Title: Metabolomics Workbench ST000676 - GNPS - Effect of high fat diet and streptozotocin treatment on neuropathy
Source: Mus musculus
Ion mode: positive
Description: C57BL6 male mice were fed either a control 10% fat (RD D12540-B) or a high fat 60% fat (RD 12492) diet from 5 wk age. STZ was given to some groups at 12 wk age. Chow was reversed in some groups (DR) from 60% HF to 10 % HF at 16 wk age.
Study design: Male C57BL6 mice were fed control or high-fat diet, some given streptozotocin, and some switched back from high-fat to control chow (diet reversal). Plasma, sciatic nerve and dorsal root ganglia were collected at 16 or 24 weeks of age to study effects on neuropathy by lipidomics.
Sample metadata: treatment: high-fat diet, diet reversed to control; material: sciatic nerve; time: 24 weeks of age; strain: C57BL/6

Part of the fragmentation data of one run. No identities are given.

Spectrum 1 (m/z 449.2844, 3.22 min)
top, >70%	59.063
high, 30-70%	367.281
mid, 10-30%	389.259
low, <10%	104.993	315.228

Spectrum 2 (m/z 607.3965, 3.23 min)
top, >70%	607.397
high, 30-70%	301.140	329.243
mid, 10-30%	323.226
low, <10%	329.349	341.237	487.222	487.236	547.254

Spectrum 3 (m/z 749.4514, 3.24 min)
top, >70%	689.499
high, 30-70%	698.421	749.450
mid, 10-30%	191.142	465.249	615.466	629.477	642.351
low, <10%	405.222	696.390

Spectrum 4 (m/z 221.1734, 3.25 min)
top, >70%	79.059	111.046	133.096	161.034	203.077
high, 30-70%	100.979	101.012	143.052
mid, 10-30%	111.080	123.114

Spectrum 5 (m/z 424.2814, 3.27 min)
top, >70%	323.225
high, 30-70%	424.284
mid, 10-30%	140.143	237.149	383.248
low, <10%	58.068	141.145	266.148	383.281	406.373

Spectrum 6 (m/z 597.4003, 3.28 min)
top, >70%	597.402
high, 30-70%	219.173
mid, 10-30%	319.119
low, <10%	227.002	270.319	301.131	397.290	496.193	499.374	562.440

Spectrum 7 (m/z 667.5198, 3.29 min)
top, >70%	667.518
high, 30-70%	282.313
mid, 10-30%	323.225	631.611
low, <10%	206.089	277.110	309.209	371.320	372.333	607.485

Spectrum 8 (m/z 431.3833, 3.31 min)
top, >70%	431.381
low, <10%	163.145	175.150	228.190	244.192	244.250	349.236	396.355	414.360	414.382

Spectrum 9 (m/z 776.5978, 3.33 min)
top, >70%	391.286
high, 30-70%	716.521
mid, 10-30%	149.025	270.320	385.239	386.237	413.265	414.271	591.527	603.522

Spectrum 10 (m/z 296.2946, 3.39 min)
top, >70%	149.023
mid, 10-30%	205.085	279.158	296.294
low, <10%	121.028

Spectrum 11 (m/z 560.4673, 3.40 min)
top, >70%	282.315
mid, 10-30%	560.463
low, <10%	270.318

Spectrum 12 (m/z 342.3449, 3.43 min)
top, >70%	301.141
mid, 10-30%	59.062	284.295	324.323	324.363
low, <10%	282.313	325.317

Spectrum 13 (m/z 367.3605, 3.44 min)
top, >70%	88.112
high, 30-70%	89.117
mid, 10-30%	322.311
low, <10%	88.081	89.073	123.113	137.137	280.092	280.167	301.143

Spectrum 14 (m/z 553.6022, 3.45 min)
top, >70%	270.314
mid, 10-30%	553.602
low, <10%	184.073

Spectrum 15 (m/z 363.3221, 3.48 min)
top, >70%	363.321
mid, 10-30%	251.197
low, <10%	139.067	149.022	209.151	251.049	328.253	328.293	345.324	346.303

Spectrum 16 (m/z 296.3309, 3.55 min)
top, >70%	149.023	296.331
mid, 10-30%	205.085	279.161
low, <10%	97.101	121.028

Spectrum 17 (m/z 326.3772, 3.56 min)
top, >70%	326.378
mid, 10-30%	285.169
low, <10%	158.156	240.268	242.283	268.297	284.301	285.297	309.226	310.312

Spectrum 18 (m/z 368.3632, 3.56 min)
top, >70%	59.063	368.362
mid, 10-30%	88.112	89.118	199.964
low, <10%	310.306	310.322	323.316	351.317	351.335

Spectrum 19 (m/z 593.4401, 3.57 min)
top, >70%	593.444
mid, 10-30%	284.293	296.326	584.930
low, <10%	89.061	133.084	177.112	298.311	310.308	385.364

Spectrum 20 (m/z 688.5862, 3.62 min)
top, >70%	298.309
high, 30-70%	298.344	391.283
mid, 10-30%	149.022	431.226	551.281	671.338
low, <10%	270.315	279.161	549.269

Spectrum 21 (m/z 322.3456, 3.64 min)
top, >70%	322.347
low, <10%	57.073	81.072	95.090	150.037	221.116	239.152	262.984	280.164	281.292

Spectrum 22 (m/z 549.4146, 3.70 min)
top, >70%	549.416
high, 30-70%	270.315	271.322	489.256
mid, 10-30%	317.103	406.259
low, <10%	377.122	489.234	540.893	540.911

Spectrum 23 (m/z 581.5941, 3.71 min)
top, >70%	298.310
high, 30-70%	125.108	298.345	302.143
mid, 10-30%	284.289	301.134	303.153	494.353	581.588
low, <10%	303.138

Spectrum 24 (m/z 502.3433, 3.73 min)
top, >70%	457.287	502.348
high, 30-70%	401.222
low, <10%	289.091	291.236	292.191	313.272	345.158	345.184	467.373

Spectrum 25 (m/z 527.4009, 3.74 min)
top, >70%	527.403
high, 30-70%	518.889
low, <10%	71.061	89.058	133.086	177.115	341.341	384.238	385.361	510.374

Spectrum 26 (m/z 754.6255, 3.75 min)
top, >70%	754.624
high, 30-70%	298.346
low, <10%	296.333	297.334	298.305	401.223	457.285	457.305	458.295	459.290

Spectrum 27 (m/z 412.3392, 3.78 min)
top, >70%	395.387
mid, 10-30%	412.345
low, <10%	69.071	109.102	111.116	137.131	193.198	325.329	377.340

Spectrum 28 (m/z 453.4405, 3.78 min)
top, >70%	59.063
high, 30-70%	413.263	413.271	435.416	436.343
mid, 10-30%	88.116
low, <10%	88.109	149.038	173.118	195.088

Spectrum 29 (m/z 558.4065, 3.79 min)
top, >70%	558.407
mid, 10-30%	102.129
low, <10%	60.085	168.114	401.225	413.258	457.289	541.421

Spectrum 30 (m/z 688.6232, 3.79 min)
top, >70%	298.346
high, 30-70%	688.626
low, <10%	149.022	391.279	392.289	393.295

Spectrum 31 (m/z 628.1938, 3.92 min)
top, >70%	355.070	371.101	628.196
mid, 10-30%	223.063	266.999	281.051	341.021	429.090	445.117
low, <10%	593.161

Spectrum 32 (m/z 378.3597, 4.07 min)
top, >70%	284.330
high, 30-70%	254.288
mid, 10-30%	59.064	100.115
low, <10%	254.278	280.292	297.021	333.306	342.389	360.313

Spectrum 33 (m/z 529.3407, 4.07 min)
top, >70%	529.345
high, 30-70%	417.218
mid, 10-30%	473.285
low, <10%	139.119	211.055	267.120	284.331	285.332	361.155	494.390

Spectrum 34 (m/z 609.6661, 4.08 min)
top, >70%	284.330
high, 30-70%	609.662
mid, 10-30%	326.341
low, <10%	285.332

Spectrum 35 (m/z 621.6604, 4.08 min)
top, >70%	284.330	338.341
high, 30-70%	621.667

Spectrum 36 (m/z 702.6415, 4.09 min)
top, >70%	284.331
high, 30-70%	702.641
mid, 10-30%	312.363

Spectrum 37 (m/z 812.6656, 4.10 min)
top, >70%	812.662
high, 30-70%	284.330
low, <10%	421.329	529.329	627.525	627.546	627.568	752.385	795.528

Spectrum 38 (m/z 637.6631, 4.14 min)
top, >70%	284.331
mid, 10-30%	637.662
low, <10%	285.333	354.373

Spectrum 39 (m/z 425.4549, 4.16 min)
top, >70%	338.342
low, <10%	88.113	284.333	408.392

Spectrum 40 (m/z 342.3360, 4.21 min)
top, >70%	301.139	342.340
mid, 10-30%	324.362
low, <10%	254.284	270.276	284.336

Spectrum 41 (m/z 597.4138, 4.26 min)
top, >70%	284.329	285.333
mid, 10-30%	580.484	580.510
low, <10%	133.083	297.310	328.203	488.381	506.387	515.257

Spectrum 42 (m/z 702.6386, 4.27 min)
top, >70%	284.330
high, 30-70%	312.363	702.639

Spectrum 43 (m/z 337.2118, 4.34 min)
top, >70%	59.063
high, 30-70%	337.215
low, <10%	279.094

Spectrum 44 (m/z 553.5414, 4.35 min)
top, >70%	495.490
mid, 10-30%	477.476	536.461
low, <10%	284.326	284.339	342.349	493.274

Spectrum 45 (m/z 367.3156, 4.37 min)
top, >70%	88.112
high, 30-70%	89.116	349.329
low, <10%	110.059	263.021	280.097	296.333	297.333	322.315	339.341

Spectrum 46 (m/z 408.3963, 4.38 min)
top, >70%	149.023
high, 30-70%	391.284
mid, 10-30%	167.034
low, <10%	71.087	113.131	261.148	279.158	349.328	366.338	408.393

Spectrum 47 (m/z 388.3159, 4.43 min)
top, >70%	371.316	388.320
high, 30-70%	129.054
mid, 10-30%	111.044	241.179	259.190
low, <10%	101.059	133.086	147.065	371.229

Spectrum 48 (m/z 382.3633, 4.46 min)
top, >70%	183.174	364.390
high, 30-70%	364.356
mid, 10-30%	71.051	200.238	211.211	323.323	323.335	354.384
low, <10%	354.368

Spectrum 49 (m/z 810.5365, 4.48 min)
top, >70%	311.256	385.274
high, 30-70%	473.312	793.483
mid, 10-30%	361.179
low, <10%	417.254	420.339	625.515	775.484	793.562

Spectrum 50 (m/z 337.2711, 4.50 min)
top, >70%	59.063
mid, 10-30%	279.095	321.320
low, <10%	319.332

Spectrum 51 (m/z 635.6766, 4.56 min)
top, >70%	298.347
mid, 10-30%	635.682
low, <10%	270.317	284.336	618.455

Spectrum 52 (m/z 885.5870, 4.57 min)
top, >70%	385.274	386.277	495.299
high, 30-70%	868.524
mid, 10-30%	413.265	850.516
low, <10%	696.513	832.499

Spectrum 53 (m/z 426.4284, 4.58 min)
top, >70%	426.429
high, 30-70%	296.331
mid, 10-30%	409.408
low, <10%	58.068	88.114	282.315	284.300	298.310	391.358	408.430

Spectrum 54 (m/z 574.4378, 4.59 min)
top, >70%	574.438
high, 30-70%	102.128
mid, 10-30%	473.318
low, <10%	101.107	149.023	205.084	279.159	361.193	417.256	572.605

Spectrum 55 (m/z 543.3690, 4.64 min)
top, >70%	543.372
mid, 10-30%	71.062	508.338
low, <10%	225.003	226.003	235.035	238.043	448.426	496.277	508.356

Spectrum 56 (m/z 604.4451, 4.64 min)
top, >70%	604.445
high, 30-70%	132.138
mid, 10-30%	326.342
low, <10%	132.112	149.022	205.093	279.162	326.284	441.328	587.398

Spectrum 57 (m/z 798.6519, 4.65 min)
top, >70%	798.645
high, 30-70%	326.342	391.284	473.321
mid, 10-30%	326.290	326.377	361.192	417.256	780.562
low, <10%	149.025

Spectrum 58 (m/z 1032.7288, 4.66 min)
top, >70%	560.421
mid, 10-30%	1032.742
low, <10%	88.115	473.331

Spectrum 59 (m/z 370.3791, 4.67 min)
top, >70%	59.063	370.378
high, 30-70%	312.325
low, <10%	59.085	282.312	352.364	352.394	353.344

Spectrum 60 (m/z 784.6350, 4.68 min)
top, >70%	473.317	784.636
high, 30-70%	417.254
mid, 10-30%	361.193
low, <10%	305.131

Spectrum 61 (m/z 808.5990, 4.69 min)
top, >70%	808.588
high, 30-70%	371.257	773.560
mid, 10-30%	353.248	389.268
low, <10%	325.252	496.288	497.291	623.505	790.570

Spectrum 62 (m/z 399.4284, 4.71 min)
top, >70%	88.113
mid, 10-30%	255.193	299.161	317.110	382.303	382.381
low, <10%	199.076	283.317	339.344	364.360

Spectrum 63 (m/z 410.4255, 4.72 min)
top, >70%	322.311	393.382
high, 30-70%	352.357
mid, 10-30%	336.327
low, <10%	132.139	149.023	150.028	151.023	339.331	393.287

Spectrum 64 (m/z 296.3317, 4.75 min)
top, >70%	149.023
mid, 10-30%	205.086	279.160	296.331
low, <10%	121.028

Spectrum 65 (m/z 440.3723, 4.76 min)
top, >70%	440.371
mid, 10-30%	353.359
low, <10%	85.065	252.264	310.309	352.357	356.311	405.375	422.401	423.376

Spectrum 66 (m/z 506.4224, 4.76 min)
top, >70%	506.422
high, 30-70%	88.112	377.193	489.312
mid, 10-30%	321.121	433.251	489.332
low, <10%	377.168	429.233	488.430

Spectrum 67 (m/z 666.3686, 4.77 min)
top, >70%	666.368
high, 30-70%	621.315
mid, 10-30%	388.341	565.255
low, <10%	241.193	301.142	326.342	371.331	509.170	621.342

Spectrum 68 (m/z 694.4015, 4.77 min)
top, >70%	579.526
high, 30-70%	694.401
mid, 10-30%	414.269
low, <10%	74.097	184.076	340.403	415.261	416.290	621.320	676.540

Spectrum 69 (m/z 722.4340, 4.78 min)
top, >70%	102.129	705.487
high, 30-70%	621.317
mid, 10-30%	296.327
low, <10%	549.376

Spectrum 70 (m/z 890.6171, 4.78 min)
top, >70%	270.315	890.614
low, <10%	705.624	872.557	873.552

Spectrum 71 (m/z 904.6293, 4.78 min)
top, >70%	284.329
mid, 10-30%	621.325	626.524	697.512	719.496	817.473
low, <10%	208.000

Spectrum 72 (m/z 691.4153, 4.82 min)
top, >70%	413.267
high, 30-70%	184.073	301.140	691.418
low, <10%	673.521

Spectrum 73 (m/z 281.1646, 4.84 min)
top, >70%	150.027	151.028
high, 30-70%	149.024
mid, 10-30%	207.091	281.166
low, <10%	121.027	122.033	123.034	205.084	206.090

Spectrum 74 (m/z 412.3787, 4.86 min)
top, >70%	354.371	412.380
high, 30-70%	59.063	284.296	324.325	395.391
mid, 10-30%	264.271	394.394
low, <10%	282.309	394.424

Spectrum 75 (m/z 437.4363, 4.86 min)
top, >70%	437.433
high, 30-70%	377.127	392.288	420.318
mid, 10-30%	88.114	149.025	150.027
low, <10%	217.054	247.240	261.046

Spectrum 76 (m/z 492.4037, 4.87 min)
top, >70%	102.128
mid, 10-30%	363.186	419.263	475.312
low, <10%	60.085	74.095	149.021	363.166	419.232	475.341

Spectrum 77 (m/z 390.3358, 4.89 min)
top, >70%	390.339
mid, 10-30%	149.024	320.287	355.287
low, <10%	354.257	355.247	372.335	372.362	373.296	373.330

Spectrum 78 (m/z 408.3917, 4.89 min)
top, >70%	149.022	391.285
mid, 10-30%	167.033	279.158	408.393
low, <10%	57.073	71.087	113.132	261.148

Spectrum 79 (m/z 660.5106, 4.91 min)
top, >70%	270.314
mid, 10-30%	184.072	660.514
low, <10%	382.400	382.440	555.483	643.565

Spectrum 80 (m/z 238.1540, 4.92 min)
top, >70%	238.151
mid, 10-30%	84.082	154.055	196.144
low, <10%	112.050	154.096	155.077	193.160	196.921	221.161

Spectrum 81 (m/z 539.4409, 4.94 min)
top, >70%	539.443
high, 30-70%	522.422
mid, 10-30%	59.063	252.121
low, <10%	88.118	206.112	261.108	432.102	480.454	481.491

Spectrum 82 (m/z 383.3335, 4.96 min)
top, >70%	301.140
low, <10%	157.093	247.241	271.207	299.314	338.343	353.358	365.301	365.380	366.374

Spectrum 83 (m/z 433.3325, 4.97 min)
top, >70%	149.024
high, 30-70%	85.103	293.179	307.192
mid, 10-30%	57.072	71.088	127.147	275.166	296.332	416.220

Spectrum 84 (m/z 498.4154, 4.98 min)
top, >70%	165.089	463.378
high, 30-70%	211.097	498.421
mid, 10-30%	193.084
low, <10%	109.102	137.094	201.148	372.968	481.392

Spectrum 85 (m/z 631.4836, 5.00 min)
top, >70%	631.486
mid, 10-30%	59.063	426.401	571.278	572.363
low, <10%	376.249	376.266	571.370	572.388	595.419

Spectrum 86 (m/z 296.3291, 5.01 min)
top, >70%	149.023
mid, 10-30%	205.085	279.159	296.331
low, <10%	121.028

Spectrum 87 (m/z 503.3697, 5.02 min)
top, >70%	391.204	447.267
high, 30-70%	307.110	363.171
mid, 10-30%	251.046	335.138
low, <10%	59.062	279.087	335.150	486.351

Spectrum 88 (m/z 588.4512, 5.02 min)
top, >70%	588.445
mid, 10-30%	102.129	310.346	553.453
low, <10%	60.083	310.310	425.331	487.319	503.457	545.367

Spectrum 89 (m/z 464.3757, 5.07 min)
top, >70%	464.376
mid, 10-30%	74.097	406.371	447.399
low, <10%	149.022	282.315	289.186	406.348	446.401	447.352

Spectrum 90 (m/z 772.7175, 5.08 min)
top, >70%	382.439
mid, 10-30%	587.500	600.509	772.714
low, <10%	184.069	270.317	382.362	712.433	713.476	714.493

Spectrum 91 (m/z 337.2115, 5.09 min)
top, >70%	59.063
high, 30-70%	337.213
low, <10%	57.073	71.086	95.088	123.118	267.271	279.092	319.336

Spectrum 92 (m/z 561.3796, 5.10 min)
top, >70%	561.381
mid, 10-30%	59.063
low, <10%	59.070	88.109	88.117

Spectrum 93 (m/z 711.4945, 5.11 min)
top, >70%	711.495
low, <10%	59.062	59.068	321.314	356.386	631.425

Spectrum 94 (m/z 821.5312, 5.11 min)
top, >70%	339.289	821.538
high, 30-70%	385.269
mid, 10-30%	803.511	803.549
low, <10%	337.261	356.389	649.518	785.500

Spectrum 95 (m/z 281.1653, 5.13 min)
top, >70%	150.026	151.027
high, 30-70%	149.023
mid, 10-30%	207.090	281.166
low, <10%	121.028	122.032	123.034	205.086	206.089

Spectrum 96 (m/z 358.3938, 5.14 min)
top, >70%	358.391
high, 30-70%	340.382
mid, 10-30%	341.093
low, <10%	254.286	256.305	256.967	272.293	338.376	341.362

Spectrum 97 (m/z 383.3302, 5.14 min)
top, >70%	383.328
mid, 10-30%	301.140
low, <10%	81.073	104.994	247.238	339.009	353.349	365.279	365.327	366.359

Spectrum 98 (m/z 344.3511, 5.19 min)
top, >70%	327.080
high, 30-70%	344.353
mid, 10-30%	282.316	327.003
low, <10%	98.982	174.988	215.023	251.004	303.146	327.342

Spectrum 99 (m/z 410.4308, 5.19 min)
top, >70%	322.311
high, 30-70%	392.424	393.383
low, <10%	59.063	72.082	150.029	151.027	336.323	339.337	393.289

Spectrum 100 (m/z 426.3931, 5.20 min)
top, >70%	368.390
high, 30-70%	59.063	408.380
mid, 10-30%	282.320	284.293	338.378	408.453	409.389
low, <10%	280.297	338.347
